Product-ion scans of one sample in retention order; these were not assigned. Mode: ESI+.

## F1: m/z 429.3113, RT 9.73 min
m/z (Th)|intensity
427.5089|21
427.3243|23
412.3696|26
407.8772|17
398.9917|14
383.2218|16
381.1656|15
370.3170|20
369.2450|20
369.1036|17
359.2625|13
358.8881|32
347.2033|19
346.6525|20
331.1516|25
323.1157|13
313.2915|20
311.2958|100
303.1748|17
297.2219|15
295.1955|33
270.2044|17
263.1261|21
260.9901|17
259.1623|21
240.9882|18
198.0123|13
170.8732|18

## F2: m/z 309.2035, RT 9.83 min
m/z (Th)|intensity
309.2007|100
307.2396|9
307.0720|8
297.0790|13
296.1678|18
274.9402|19
273.1568|14
244.9427|14
163.9618|21

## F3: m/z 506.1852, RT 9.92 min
m/z (Th)|intensity
503.8015|38
453.2026|50
452.2095|28
451.1993|62
450.2761|28
440.1248|25
434.1862|23
433.2036|22
422.7903|25
422.1414|22
416.1891|22
385.1835|23
376.2302|100
359.2243|34
358.2191|84
348.2447|31
344.2119|22
338.1247|31
329.1781|26
328.1728|25
284.0516|23
280.1445|22
278.1617|31
277.1648|37
274.1520|25
272.1043|29
262.0209|22
235.1172|29

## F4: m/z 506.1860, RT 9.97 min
m/z (Th)|intensity
438.1312|9
435.1862|9
434.1907|10
433.3145|10
433.1985|8
420.1337|9
415.1744|8
377.2336|20
376.2272|60
359.2246|16
358.2106|100
330.1922|12
302.1599|11
300.1828|9
289.1403|9
287.1757|8
281.1354|11
280.1321|18
279.1776|9
278.1554|20
277.1457|30
274.0601|8
272.1464|8
264.1705|26
248.1429|15
246.1189|8
236.1441|11
234.1205|28

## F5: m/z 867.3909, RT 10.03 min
m/z (Th)|intensity
840.3751|13
815.3612|24
813.3724|24
676.8251|14
672.2227|14
589.1516|17
557.8601|13
556.1150|13
517.9062|16
502.7289|13
465.1682|13
419.0760|13
378.9412|16
377.2330|25
376.2252|100
359.2120|15
358.2232|55
343.1956|20
335.1773|15
317.2121|14
286.1504|17
279.1524|14
277.1475|23
273.0936|15
259.1705|14
234.1208|16
222.1350|15
220.1160|15

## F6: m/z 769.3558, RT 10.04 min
m/z (Th)|intensity
743.3292|23
742.3108|27
725.4631|30
712.0649|21
692.3526|20
689.7720|22
604.4435|20
593.3521|23
530.0021|21
486.7361|22
483.3668|20
472.2893|23
400.2149|27
387.8277|28
377.2479|28
376.9336|22
376.2260|100
358.2169|56
342.8886|28
304.1746|22
294.1527|24
292.1663|19
290.1649|24
274.1480|22
249.0602|21
248.1356|29
232.1061|21
189.0914|26

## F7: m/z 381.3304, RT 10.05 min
m/z (Th)|intensity
381.3290|100
366.2991|2
365.3024|6
364.3223|4
363.3172|15
361.3026|2
360.2423|1
359.2504|1
357.2115|1
349.2864|1
348.2820|1
347.7286|1
347.2892|2
346.2567|1
345.2745|1
342.2279|1
320.2575|1
313.2238|1
309.9495|2
296.0910|1
279.2163|1
265.1359|2
259.1397|1
251.1369|2
249.1306|2
247.1324|1
239.1905|1
234.9603|1

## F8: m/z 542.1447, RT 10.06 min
m/z (Th)|intensity
511.2546|15
412.1868|30
411.1826|17
410.1884|100
401.2102|17
395.1639|12
394.1771|20
392.1808|30
374.2080|30
364.1568|16
358.9847|11
356.2010|42
351.4161|12
338.1463|19
335.1307|11
328.1961|12
323.1730|18
316.1595|10
313.1776|10
286.1644|15
280.1364|32
276.1188|12
262.1241|16
259.1363|17
249.1255|10
247.1324|11
235.1167|11
224.1346|10

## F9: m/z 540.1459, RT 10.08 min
m/z (Th)|intensity
537.4833|15
473.3150|13
412.1868|39
411.1927|29
410.1839|100
394.1819|20
393.1845|27
392.1791|47
374.2055|15
356.2029|18
342.1836|17
338.1426|21
330.1955|19
328.2112|21
302.1592|14
284.1375|20
278.1594|17
277.1458|24
275.1674|15
265.1463|24
264.1445|21
260.1375|13
256.1039|13
251.1246|17
248.1439|25
246.1286|16
240.1042|13
208.1111|18

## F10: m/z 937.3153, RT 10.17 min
m/z (Th)|intensity
796.9887|25
790.9536|20
744.1940|16
681.4932|17
672.2557|19
671.2479|18
644.5494|22
638.4949|16
574.7126|22
570.5939|23
570.2742|17
551.4198|19
551.1804|18
499.1293|21
497.5968|17
488.2139|19
448.0470|20
417.0949|18
413.1825|16
412.1884|22
411.1884|20
410.1871|100
392.1792|52
375.2072|16
322.1425|20
312.1710|16
264.1641|19
261.1239|16

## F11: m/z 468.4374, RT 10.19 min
m/z (Th)|intensity
468.4438|70
459.2068|19
409.1656|22
408.2635|19
394.3703|19
379.2639|19
372.2577|16
370.3643|20
369.3555|40
368.3520|100
343.2192|19
342.2397|20
341.2145|19
336.0883|18
328.3243|14
327.9346|15
325.1241|16
322.3027|16
317.8550|16
311.2947|72
300.0198|18
284.0086|15
266.9763|18
258.2375|19
250.1075|22
245.0680|27
226.0665|17
176.9762|16

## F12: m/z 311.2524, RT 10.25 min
m/z (Th)|intensity
309.1980|86
306.9380|51
298.1237|63
296.9801|100
280.2078|66
271.9045|46
265.0736|29
222.1065|91
209.1069|51

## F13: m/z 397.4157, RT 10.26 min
m/z (Th)|intensity
395.2950|17
381.1531|15
379.3135|10
369.2383|16
354.3798|11
353.3586|33
352.3531|100
334.2444|8
333.9181|19
333.2429|17
332.0570|9
331.2083|12
317.1962|17
315.1899|8
314.2287|12
313.2012|9
311.0727|12
308.9626|8
289.0367|12
287.1325|19
269.1367|17
264.1301|12
252.8470|21
250.1882|11
249.9060|23
241.9986|12
209.9373|19
195.0544|27

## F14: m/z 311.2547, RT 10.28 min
m/z (Th)|intensity
311.2526|42
267.1638|96
246.1214|96
233.2146|100
233.1172|50
227.9393|62
220.1160|92
181.1988|62

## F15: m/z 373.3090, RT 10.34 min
m/z (Th)|intensity
373.3067|100
371.2130|14
366.9147|11
359.2867|14
357.2958|18
356.3205|10
355.3705|16
355.2744|9
354.3858|8
353.3306|11
348.2684|10
347.9354|9
325.3260|11
324.3230|12
318.2643|8
313.2970|11
311.2639|10
310.8142|9
288.0622|16
287.9432|6
276.1253|8
272.9672|10
261.2270|10
242.1176|15
241.0574|10
229.0764|6
228.9510|9
145.1030|16

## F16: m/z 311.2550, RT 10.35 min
m/z (Th)|intensity
309.3213|100
309.1901|93
299.1151|28
298.1017|86
285.1700|59
282.2281|66
275.2045|55
226.1240|66
225.0995|97
220.9869|24

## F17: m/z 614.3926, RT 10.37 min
m/z (Th)|intensity
614.3914|100
612.8885|14
611.3588|15
597.5831|12
589.9100|13
588.5792|11
549.2156|11
549.1021|11
546.2081|23
527.1296|11
526.2227|28
520.0263|16
509.9150|16
502.2717|14
489.7786|12
464.9894|14
430.2943|12
377.2059|13
355.2263|17
344.0463|16
339.2274|10
310.1178|11
304.6750|16
288.0189|14
278.9394|12
275.9558|11
263.9954|13
229.1922|11

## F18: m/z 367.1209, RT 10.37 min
m/z (Th)|intensity
365.3169|21
364.4158|15
353.1269|8
351.0099|5
346.6762|6
346.2372|11
343.3136|6
341.2380|12
332.1964|5
327.7038|5
325.3371|9
324.3202|100
315.1899|14
309.2092|9
300.1523|12
297.1669|19
295.1265|14
287.1433|15
273.1357|7
259.0165|7
253.9429|8
253.0802|11
232.1061|12
230.0905|19
223.1241|5
222.8957|4
200.1169|19
167.9444|20

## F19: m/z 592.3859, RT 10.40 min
m/z (Th)|intensity
592.3799|100
590.3126|11
589.4196|11
572.4836|9
540.1467|13
517.3406|12
491.8121|13
440.0681|8
406.9637|12
405.2680|10
396.2715|11
392.9791|12
381.3274|11
377.2183|14
368.2835|16
366.9513|9
352.8754|9
347.1749|9
313.1899|10
311.3201|16
307.2507|16
306.2459|11
300.0529|10
279.9837|9
278.1947|13
223.1718|19
210.1498|12
185.1327|14

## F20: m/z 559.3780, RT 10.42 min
m/z (Th)|intensity
559.3809|100
556.4661|9
543.3663|9
543.2029|10
539.2285|12
496.1900|10
493.2551|9
477.3174|12
448.8299|10
427.2452|13
420.7742|8
418.9977|11
413.1855|9
403.2813|10
387.2379|16
379.8102|11
362.0711|14
359.2115|13
331.1632|10
313.2915|9
306.2459|8
292.1118|12
288.9934|14
278.1841|9
278.0565|13
263.1985|12
257.9200|10
246.9020|14

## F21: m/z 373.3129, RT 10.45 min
m/z (Th)|intensity
373.3112|100
370.3784|15
369.3858|14
368.2835|13
358.3207|16
341.7799|12
331.2166|15
330.0157|12
326.9426|12
326.2629|15
325.3350|9
313.2915|16
310.9603|12
294.9294|10
287.9432|12
283.1284|15
280.0264|10
273.0725|12
261.0930|16
259.0063|9
254.9393|23
250.1680|17
243.1005|17
242.1425|24
233.0880|9
225.1378|10
212.9591|16
210.9545|15

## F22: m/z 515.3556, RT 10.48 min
m/z (Th)|intensity
515.3500|100
511.2834|9
439.2527|10
426.2839|11
408.2892|8
405.2551|9
394.1805|10
388.2672|7
368.2835|26
360.2539|9
359.7822|9
359.2746|12
351.1891|10
350.2817|10
346.0474|8
339.2157|7
329.8536|7
329.1016|7
299.0269|8
275.1516|8
262.0312|9
260.9180|9
256.9790|7
253.1207|12
239.0624|11
238.0090|7
231.0585|9
132.9376|7

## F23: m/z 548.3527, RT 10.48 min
m/z (Th)|intensity
548.3511|100
546.5060|9
546.2975|9
530.3250|8
523.3167|12
519.0819|9
508.2179|9
505.2476|7
489.2708|10
488.1717|9
450.0462|13
410.1848|8
397.8211|7
377.1316|12
370.9551|8
359.3592|12
359.1900|7
349.3161|12
315.1566|8
311.2976|7
307.1725|12
293.9887|16
278.9820|9
274.2008|8
267.1221|11
260.8768|14
252.9889|10
244.9427|11

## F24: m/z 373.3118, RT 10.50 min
m/z (Th)|intensity
373.3099|100
370.3589|22
369.2751|20
365.4022|15
364.7201|14
359.7822|30
356.1039|13
347.8641|17
333.1265|19
332.2196|14
327.3346|16
326.2629|16
325.3310|13
325.1470|13
324.3200|15
315.2917|15
313.2675|14
310.2301|18
305.9225|19
302.9085|18
298.2626|13
283.1284|14
282.3352|15
278.8924|18
274.0108|14
252.1743|14
239.2201|15
171.1232|20

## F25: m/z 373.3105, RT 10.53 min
m/z (Th)|intensity
373.3137|100
371.4218|5
370.3783|7
359.2867|9
357.2837|6
355.2864|18
353.0431|8
350.2639|10
333.9763|8
329.0669|7
327.2539|9
326.2975|8
325.3195|15
324.3085|5
313.2918|10
313.1975|7
303.1859|11
298.2007|8
297.1120|6
280.1651|14
276.1676|12
262.1447|7
261.2166|7
252.0772|14
247.0523|12
243.2198|9
238.1467|9
176.9338|7

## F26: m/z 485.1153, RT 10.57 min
m/z (Th)|intensity
485.1097|100
483.3058|24
482.8186|30
467.2051|16
463.3002|12
434.0446|15
421.2843|15
403.1917|12
387.2630|24
386.1349|20
376.9336|14
368.2835|19
358.6949|13
358.3690|18
341.2380|12
329.2056|12
313.1110|15
285.0946|22
271.2427|12
271.0958|20
262.1757|12
256.1010|15
251.0561|12
234.8724|20
226.9615|20
225.9611|12
220.0970|16
215.9650|12

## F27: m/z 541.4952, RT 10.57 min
m/z (Th)|intensity
541.4973|100
523.4009|13
503.3029|13
497.2413|14
492.2222|11
483.1285|12
461.0938|20
437.2110|13
405.2551|16
378.9163|13
377.7880|13
377.1316|15
370.2802|15
356.1039|17
352.1095|15
349.2208|11
345.1586|14
340.1555|12
326.1593|11
294.8090|11
289.2251|17
274.1328|20
270.0996|14
264.9906|12
262.1550|10
234.1208|15
207.0197|13
179.0514|16

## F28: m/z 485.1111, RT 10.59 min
m/z (Th)|intensity
485.1113|100
483.3107|11
482.8136|30
482.5682|20
469.3294|12
446.2542|12
444.2501|15
407.2723|12
387.7524|14
375.9194|13
368.7972|15
357.0548|12
328.2233|10
323.7003|17
317.2189|11
310.1627|13
306.0898|14
303.0527|14
301.0516|12
300.0639|12
293.1805|21
277.8546|15
234.9017|17
231.0003|12
225.0621|13
224.1251|17
213.0987|15
208.9572|30

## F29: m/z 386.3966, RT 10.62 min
m/z (Th)|intensity
386.3943|14
384.2832|7
378.6682|8
376.2656|10
372.3315|5
370.4397|9
369.4000|15
369.2628|8
368.9043|6
368.3853|100
368.2314|6
360.2539|10
351.3649|8
350.3755|12
339.3730|8
338.3748|31
326.3781|5
297.2218|5
295.2032|5
294.2839|8
285.0623|6
273.1673|6
270.1415|7
267.0284|8
256.8871|8
234.1440|12
233.1464|13
205.0159|8

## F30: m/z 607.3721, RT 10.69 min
m/z (Th)|intensity
607.3811|100
587.4509|10
472.2529|23
471.2650|64
464.3298|10
458.2375|13
446.2677|9
420.7480|10
407.3238|9
401.2741|11
399.1190|10
373.1560|9
365.2039|10
360.1451|10
335.1255|17
327.2245|12
318.0937|14
317.2075|11
306.8374|10
306.1344|12
280.1758|10
278.2292|14
272.8829|9
270.1310|16
244.0556|10
209.1161|10
194.0941|10
180.0764|11

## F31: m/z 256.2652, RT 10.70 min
m/z (Th)|intensity
256.2617|100
239.9837|25
211.1120|9
208.9687|6

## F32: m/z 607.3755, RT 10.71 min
m/z (Th)|intensity
607.3829|100
605.3904|7
605.1726|18
591.5367|8
576.2264|11
472.2464|24
471.2559|25
468.5287|9
467.2464|7
461.6963|13
442.3040|8
436.1321|7
430.7176|8
405.0114|9
398.3425|9
384.9583|7
369.1771|7
341.1424|9
335.1204|47
334.1162|8
330.9544|7
328.2348|6
285.1592|14
278.1760|12
265.2605|10
264.8869|7
169.0781|10
155.0743|12

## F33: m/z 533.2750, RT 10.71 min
m/z (Th)|intensity
533.2811|100
531.4265|6
515.8338|8
475.3419|6
473.3427|10
460.0541|8
448.1819|7
447.1569|14
439.1725|8
435.8392|7
433.1299|9
432.2005|9
429.2503|8
422.1221|7
420.1468|9
411.2442|7
395.2316|9
375.6723|8
368.7975|6
359.2802|8
353.1629|7
319.2202|9
304.0967|9
240.1379|7
225.0039|7
219.2278|10
219.0580|8
196.1242|7

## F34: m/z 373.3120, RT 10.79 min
m/z (Th)|intensity
373.3104|100
371.1241|9
370.4117|8
357.0967|29
356.0976|12
353.3546|11
335.1639|11
328.1424|9
313.3050|10
297.1120|8
276.1733|12
274.1660|9
269.0948|9
262.1447|8
261.1514|13
260.1405|16
248.1262|11
247.1084|11
245.1223|9
234.1208|12
232.1125|12
231.1553|10
205.0913|11
197.1134|8
196.1122|11
192.0127|8
171.0982|9
158.0974|10

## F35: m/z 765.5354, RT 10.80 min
m/z (Th)|intensity
765.5312|100
750.3800|9
727.1982|9
723.4385|10
711.9288|9
689.9393|7
667.3230|12
651.2667|8
651.0227|8
636.0810|9
611.4218|7
609.6262|7
603.4095|9
562.4162|9
549.2365|10
542.0594|7
531.2061|10
514.0546|9
487.8759|8
483.3527|9
474.3557|9
459.2888|9
452.3616|7
448.2764|8
436.1587|7
354.9620|9
279.9624|10
55.9191|10

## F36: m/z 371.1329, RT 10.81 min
m/z (Th)|intensity
371.1295|27
369.3850|65
368.2957|31
360.2703|22
357.0993|24
356.1074|28
355.1037|100
336.1467|27
335.1569|61
325.3371|22
324.3245|81
314.1416|27
276.1751|54
275.1673|29
274.1534|41
270.1082|25
261.1374|24
260.1379|50
254.0697|28
248.1444|40
247.1309|25
233.1180|35
232.1098|77
220.1119|33
206.0852|28
196.1063|21
182.1049|23
181.0872|40

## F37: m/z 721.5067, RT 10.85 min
m/z (Th)|intensity
721.5085|100
705.3110|15
611.1696|14
594.3618|14
580.2424|15
550.9109|18
530.1635|17
525.2872|17
501.8289|20
501.1009|17
486.3565|15
477.9762|13
423.1895|15
420.1729|17
403.1661|15
395.6626|22
390.9850|14
374.0185|17
355.1903|12
322.1425|15
305.1759|18
302.0327|18
283.9442|15
276.1253|13
276.0405|17
251.1066|17
231.0875|12
187.9972|12

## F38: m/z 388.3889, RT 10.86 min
m/z (Th)|intensity
388.3919|100
386.2977|12
377.7137|14
371.2498|14
369.3730|15
368.7852|10
368.3859|16
368.2835|34
359.7822|18
359.3108|10
357.1512|7
356.2483|7
350.2817|12
346.2039|10
338.3943|8
324.3314|12
322.2111|9
307.1501|7
300.1523|7
298.3549|18
297.3318|19
296.3320|24
279.1524|14
272.1463|12
244.0656|13
236.0951|6
233.0977|7
232.1255|14

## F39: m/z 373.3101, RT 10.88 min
m/z (Th)|intensity
373.3077|100
371.3850|9
371.2729|10
371.1270|9
370.3047|11
357.1119|11
356.1087|20
355.3104|9
355.1035|29
331.2560|11
321.1479|9
313.2057|8
305.1425|12
298.8836|11
297.1339|9
287.1541|12
273.8526|9
270.0891|8
248.1657|9
246.9220|9
245.1323|11
234.1305|23
233.1065|24
232.1061|12
220.1065|9
208.1125|13
195.0722|10
169.0863|10

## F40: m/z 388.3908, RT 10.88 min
m/z (Th)|intensity
388.3882|97
368.7975|11
368.2863|30
367.9533|19
364.2212|15
363.1028|14
359.2746|28
341.1556|4
336.1467|11
330.1315|8
328.8703|4
325.3425|17
324.3304|11
324.2396|14
322.6919|8
319.1177|8
297.3304|8
296.9362|8
296.3303|100
286.1288|11
271.1692|13
264.9180|10
242.1374|19
227.0356|7
205.9663|9
191.1480|17
183.0311|11
169.9827|15

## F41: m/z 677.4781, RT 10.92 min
m/z (Th)|intensity
677.4800|100
675.5652|15
611.3430|11
593.0416|15
542.4305|14
465.1131|12
427.0608|14
415.2483|13
387.2003|14
383.2093|11
373.1191|15
369.3485|12
362.1438|13
359.2746|15
350.1166|16
349.2684|11
347.0798|12
340.2379|14
338.1950|12
337.2344|16
322.7491|21
311.6914|16
309.0187|15
281.9391|17
278.1767|17
252.1683|15
198.9823|14
179.1111|16

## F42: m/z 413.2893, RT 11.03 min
m/z (Th)|intensity
413.2857|100
411.3299|12
373.1807|21
366.3532|14
366.1092|17
361.1256|13
360.2539|17
359.7943|14
359.2383|17
350.1386|13
343.1113|34
341.1085|13
332.2196|16
323.2074|14
311.1964|24
281.0407|16
275.0353|24
262.0518|16
257.0914|15
253.2424|11
234.1208|16
233.1464|19
225.0230|22
222.1255|18
208.1034|26
194.0941|14
169.0946|26
154.0678|21

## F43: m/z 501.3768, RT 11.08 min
m/z (Th)|intensity
501.3743|100
499.8174|4
493.2111|4
481.2948|4
480.4561|7
461.2307|4
458.3193|7
445.7158|6
436.1720|6
428.2868|6
418.9586|6
414.0411|4
403.2173|6
384.2207|4
370.8692|6
369.7897|13
368.2835|6
363.2000|4
359.7701|8
331.1747|5
313.1940|8
302.9196|6
266.1437|7
248.0151|5
246.9621|5
242.1473|6
231.9702|4
208.9594|4

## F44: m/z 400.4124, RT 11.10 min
m/z (Th)|intensity
398.3203|8
392.9412|14
388.2546|8
387.2630|8
384.3957|4
384.2332|7
383.4032|14
382.8226|4
382.3980|100
366.1946|8
364.4065|9
353.4265|6
352.3966|9
348.1257|8
346.0948|6
334.2560|5
329.9463|5
320.9194|7
316.0959|7
288.0297|12
275.2362|4
271.9150|5
258.9652|6
246.9320|5
235.0385|10
234.9017|8
205.0159|5
178.0803|9

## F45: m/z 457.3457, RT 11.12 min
m/z (Th)|intensity
457.3466|100
455.3690|11
455.2268|8
438.1579|9
436.3185|7
435.2871|8
433.1950|6
429.0786|10
421.0619|7
411.2829|6
331.2328|6
328.1227|19
326.1223|27
306.8486|7
291.1538|9
290.1418|9
289.2318|6
281.2331|6
275.1199|9
274.1058|8
261.1239|11
255.1124|10
248.1154|13
244.0456|9
233.0783|9
225.0134|11
211.0934|6
198.0931|11

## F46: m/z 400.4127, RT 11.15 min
m/z (Th)|intensity
400.4131|14
397.4143|14
384.4078|23
383.4127|12
382.4043|100
381.2900|8
378.2713|12
368.7895|22
364.3896|18
359.2746|10
359.1658|8
352.3936|28
338.3709|18
330.2126|8
328.9628|11
324.3818|8
323.2188|9
320.9994|8
315.1559|8
290.1106|7
273.9475|8
267.9458|9
263.0434|8
259.7968|9
253.2019|8
243.9361|7
241.1168|8
229.1246|11

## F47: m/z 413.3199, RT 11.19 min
m/z (Th)|intensity
413.3214|100
387.1250|10
369.1281|11
368.2835|18
360.1374|13
351.0935|9
350.2937|13
344.0936|12
342.1190|21
321.1136|9
278.1887|15
277.1749|9
277.0900|9
276.1782|10
276.0405|10
274.0530|23
262.1510|11
261.1548|19
255.0818|11
249.1407|11
248.0351|10
223.1337|9
220.0970|12
217.0155|12
208.1033|9
184.1106|12
180.0850|9
179.1111|14

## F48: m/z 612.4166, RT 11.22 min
m/z (Th)|intensity
612.4127|100
610.7284|31
609.3115|26
586.3235|18
565.1192|17
548.3554|17
547.1918|16
542.0446|21
512.7402|17
496.1474|16
491.0773|19
488.0026|23
478.0140|16
460.0678|22
454.6829|23
430.4794|20
430.2018|16
343.9163|24
341.3087|23
338.8870|21
314.1382|20
311.0165|32
294.0543|25
287.0137|21
276.9203|23
271.0223|23
266.2581|16
250.9652|16

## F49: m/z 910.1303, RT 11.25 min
m/z (Th)|intensity
894.1254|52
892.1079|32
890.1042|30
798.0327|30
671.9081|24
670.8992|50
669.9043|73
667.9115|62
665.8805|32
604.1694|36
603.1561|56
601.1519|39
594.0510|26
587.9708|26
560.5281|24
380.9494|27
378.9384|26
376.9481|38
375.9983|31
374.9979|43
372.9999|100
363.0421|30
361.9153|79
344.9719|47
319.1860|24
278.8782|64
255.9853|27
232.9420|24

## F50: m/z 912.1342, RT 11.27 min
m/z (Th)|intensity
894.1017|31
892.1198|35
860.7879|13
858.3023|17
852.4484|14
684.9755|17
671.9444|21
670.9194|22
669.9056|39
668.9136|25
667.9075|53
641.0746|14
608.3048|15
606.1630|23
605.1622|38
604.1684|26
603.1627|100
601.1526|29
543.6783|14
505.2332|16
494.7285|16
380.9391|24
378.9404|45
377.9491|13
375.0014|59
373.0047|83
361.9134|23
293.0932|20

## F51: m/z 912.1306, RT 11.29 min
m/z (Th)|intensity
895.1237|51
894.1247|22
893.1345|23
892.1332|55
853.6213|23
723.9015|30
703.0612|20
671.9135|72
670.9052|55
669.9127|50
668.9080|48
667.9065|75
665.8992|22
605.1542|51
604.1681|29
603.1602|100
601.1569|64
520.5934|22
474.1058|21
378.9436|65
376.9459|20
376.0039|25
375.0020|96
374.0023|26
373.0045|87
295.9155|26
278.8909|22
263.2295|20

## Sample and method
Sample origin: Cyanobacteria
MS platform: microTOF LC
Preparation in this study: Crude extracts and 75% and 100% MeOH fractions after C8 chromatography; analysed by LC-MS on a microTOF LC instrument.
Run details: method: microTOF LC; material: culture extract; setting: freshwater
Data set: Freshwater Cyanobacteria Crudes and Fractions University of Hawaii at Manoa
Tags: Freshwater Cyanobacteria
